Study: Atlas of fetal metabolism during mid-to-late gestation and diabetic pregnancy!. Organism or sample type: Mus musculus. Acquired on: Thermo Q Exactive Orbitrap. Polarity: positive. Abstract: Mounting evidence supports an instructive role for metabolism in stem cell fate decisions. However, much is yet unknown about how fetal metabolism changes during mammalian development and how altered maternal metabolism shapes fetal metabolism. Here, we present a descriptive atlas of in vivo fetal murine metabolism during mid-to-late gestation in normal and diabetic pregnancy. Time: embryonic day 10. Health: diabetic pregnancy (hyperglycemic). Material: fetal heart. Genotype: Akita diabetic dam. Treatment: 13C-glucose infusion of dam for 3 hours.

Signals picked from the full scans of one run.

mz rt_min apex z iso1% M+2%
167.1071 21.57 4.3e3 - - -
216.0483 21.63 2.8e4 - - -
187.0968 21.63 3.8e3 - - -
130.9332 21.63 3.8e3 - - -
199.9805 21.69 1.2e4 - - -
219.9715 21.69 1.2e4 - - -
274.9942 21.75 2.9e4 - - -
282.9256 21.75 7.0e3 - - -
250.9945 21.81 5.2e4 - - -
145.0192 21.81 1.8e4 - - -
195.0655 21.81 4.3e3 - - -
84.0452 21.81 4.0e3 - - -
163.0297 21.86 1.8e4 - - -
284.2951 21.86 4.3e3 - - -
359.9480 21.86 3.7e3 - - -
199.9965 21.92 2.4e4 - - -
212.1397 21.92 7.5e3 - - -
281.9709 21.92 7.5e3 - - -
191.0279 21.92 5.2e3 - - -
113.0603 21.92 4.6e3 - - -
89.0717 21.92 4.2e3 - - -
112.0763 21.92 4.1e3 - - -
124.0441 21.92 4.1e3 - - -
195.9833 21.98 4.4e4 - - -
247.9834 21.98 2.2e4 - - -
138.0708 21.98 1.1e4 - - -
140.0215 21.98 8.3e3 - - -
162.0457 21.98 7.2e3 - - -
180.0448 22.03 2.9e4 - - -
269.0049 22.03 2.0e4 - - -
166.0648 22.03 2.0e4 - - -
165.0678 22.03 1.6e4 - - -
156.0031 22.03 1.4e4 - - -
183.0983 22.03 1.2e4 - - -
453.9032 22.03 1.1e4 - - -
375.9257 22.03 1.0e4 - - -
79.0034 22.03 6.5e3 - - -
82.0146 22.03 6.0e3 - - -
415.9169 22.03 5.3e3 - - -
445.0561 22.03 4.3e3 - - -
223.0508 22.03 4.3e3 - - -
199.0759 22.03 4.0e3 - - -
205.1187 22.03 3.8e3 - - -
251.9785 22.10 2.6e4 - - -
337.9408 22.10 9.6e3 - - -
143.0306 22.10 8.4e3 - - -
259.9632 22.10 7.7e3 - - -
347.9817 22.10 6.1e3 - - -
242.1582 22.10 4.8e3 - - -
348.9786 22.10 4.2e3 - - -
161.0368 22.10 4.2e3 - - -
212.0125 22.15 2.8e4 - - -
140.0172 22.15 4.0e3 - - -
212.1754 22.21 2.8e4 - - -
260.9978 22.21 1.5e4 - - -
125.0198 22.21 4.5e3 - - -
199.0064 22.21 4.2e3 - - -
283.9543 22.21 3.9e3 - - -
188.0247 22.21 3.8e3 - - -
175.9903 22.21 3.8e3 - - -
125.0383 22.27 1.4e4 - - -
119.0401 22.33 1.1e5 - - -
173.0173 22.33 3.9e4 - - -
174.0013 22.33 3.8e4 - - -
121.0193 22.33 2.2e4 - - -
140.9974 22.33 2.0e4 - - -
403.9383 22.33 1.3e4 - - -
95.0403 22.33 1.2e4 - - -
203.9939 22.33 1.2e4 - - -
167.0471 22.33 1.0e4 - - -
143.0488 22.33 1.0e4 - - -
88.0586 22.33 9.8e3 - - -
159.0080 22.33 9.6e3 - - -
263.9611 22.33 8.5e3 - - -
174.0137 22.33 8.0e3 - - -
130.0503 22.33 6.6e3 - - -
180.0870 22.33 5.5e3 - - -
96.0243 22.33 4.8e3 - - -
300.9658 22.33 4.8e3 - - -
158.0492 22.33 4.5e3 - - -
141.0512 22.38 7.0e4 - - -
182.0241 22.38 6.6e4 - - -
139.0297 22.38 1.0e4 - - -
341.9383 22.38 7.6e3 - - -
195.9780 22.38 7.4e3 - - -
217.0075 22.38 5.7e3 - - -
143.0112 22.38 5.4e3 - - -
164.0250 22.38 4.8e3 - - -
79.0297 22.38 4.7e3 - - -
185.0776 22.38 3.9e3 - - -
168.0441 22.44 1.1e4 - - -
79.0143 22.44 5.2e3 - - -
178.9933 22.44 4.2e3 - - -
148.0608 22.50 5.2e3 - - -
328.9790 22.56 5.2e3 - - -
139.0182 22.62 1.7e5 - - -
123.0408 22.62 1.0e5 - - -
166.0465 22.62 8.1e4 - - -
97.9920 22.62 6.2e4 - - -
135.0670 22.62 3.4e4 - - -
